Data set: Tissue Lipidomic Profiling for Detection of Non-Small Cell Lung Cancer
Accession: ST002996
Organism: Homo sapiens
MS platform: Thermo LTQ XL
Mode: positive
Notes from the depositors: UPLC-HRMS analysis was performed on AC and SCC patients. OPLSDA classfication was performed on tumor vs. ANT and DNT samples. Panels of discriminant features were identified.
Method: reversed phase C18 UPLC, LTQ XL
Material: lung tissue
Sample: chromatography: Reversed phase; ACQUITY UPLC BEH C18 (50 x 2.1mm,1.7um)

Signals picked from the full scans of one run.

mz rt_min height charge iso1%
759.612 8.23 1.9e4 - -
189.895 8.23 1.7e4 - -
70.786 8.23 1.5e4 - -
54.106 8.23 1.4e4 - -
797.253 8.23 1.3e4 - -
68.770 8.23 1.2e4 - -
758.621 8.27 5.0e4 1 36
759.523 8.27 3.9e4 - -
758.671 8.27 2.9e4 - -
429.809 8.27 2.9e4 - -
332.147 8.27 2.3e4 - -
967.061 8.27 2.1e4 - -
618.924 8.27 1.8e4 - -
315.779 8.27 1.4e4 - -
58.618 8.27 1.3e4 - -
54.113 8.27 1.1e4 - -
1142.296 8.27 9.9e3 - -
53.542 8.27 8.2e3 - -
199.314 8.31 4.8e4 - -
273.493 8.31 3.8e4 - -
199.308 8.31 1.6e4 - -
320.974 8.31 1.2e4 - -
53.541 8.31 9.1e3 - -
60.444 8.31 7.6e3 - -
758.608 8.34 5.1e4 - -
784.554 8.34 3.1e4 - -
199.312 8.34 3.0e4 - -
700.569 8.34 2.2e4 - -
717.586 8.34 2.2e4 1 38
283.838 8.34 8.2e3 - -
690.503 8.38 1.7e4 - -
196.148 8.38 8.6e3 - -
60.444 8.38 7.8e3 - -
806.562 8.42 4.0e4 1 55
784.619 8.42 2.7e4 - -
784.540 8.42 2.4e4 - -
618.950 8.42 1.2e4 - -
191.035 8.42 7.5e3 - -
59.048 8.46 3.1e4 - -
524.543 8.46 8.6e3 - -
406.328 8.46 7.8e3 - -
166.106 8.46 5.7e3 - -
854.570 8.49 4.4e4 1 40
793.587 8.49 3.5e4 - -
84.079 8.49 8.6e3 - -
727.568 8.53 1.4e4 - -
123.054 8.53 1.1e4 - -
736.507 8.53 9.5e3 - -
170.065 8.53 6.6e3 - -
78.511 8.57 5.9e4 - -
338.340 8.57 1.8e4 - -
114.090 8.57 1.0e4 - -
256.174 8.57 6.9e3 - -
880.584 8.61 2.9e4 1 57
136.061 8.61 1.3e4 - -
506.489 8.61 1.1e4 - -
79.989 8.61 6.0e3 - -
690.538 8.64 3.7e4 1 55
796.580 8.64 2.2e4 - -
762.523 8.68 5.9e4 1 48
59.060 8.68 1.7e4 - -
74.059 8.68 1.1e4 - -
64.014 8.72 8.6e3 - -
54.111 8.72 7.2e3 - -
365.237 8.76 1.8e4 - -
85.287 8.79 4.5e4 - -
740.539 8.79 4.1e4 1 42
613.176 8.79 1.8e4 - -
80.174 8.79 1.5e4 - -
88.111 8.79 1.4e4 - -
241.772 8.79 1.0e4 - -
138.054 8.79 8.4e3 - -
797.265 8.79 7.3e3 - -
755.340 8.79 6.7e3 - -
196.117 8.79 6.6e3 - -
65.467 8.79 6.3e3 - -
283.643 8.79 6.1e3 - -
80.825 8.79 5.7e3 - -
199.317 8.83 2.6e4 - -
54.106 8.83 1.2e4 - -
386.255 8.83 7.8e3 - -
246.169 8.83 6.3e3 - -
87.289 8.87 3.2e4 - -
408.268 8.87 8.0e3 - -
69.637 8.87 5.5e3 - -
199.329 8.87 5.2e3 - -
838.554 8.91 3.6e4 1 42
787.599 8.91 1.6e4 - -
197.350 8.91 7.9e3 - -
152.069 8.91 6.9e3 - -
197.510 8.91 6.4e3 - -
54.112 8.91 6.3e3 - -
85.058 8.94 1.5e4 - -
90.090 8.94 8.8e3 - -
130.085 8.94 6.5e3 - -
60.446 8.94 6.4e3 - -
82.953 8.98 2.7e4 - -
184.168 8.98 1.9e4 - -
199.320 8.98 1.7e4 - -
692.554 9.02 5.7e4 1 38
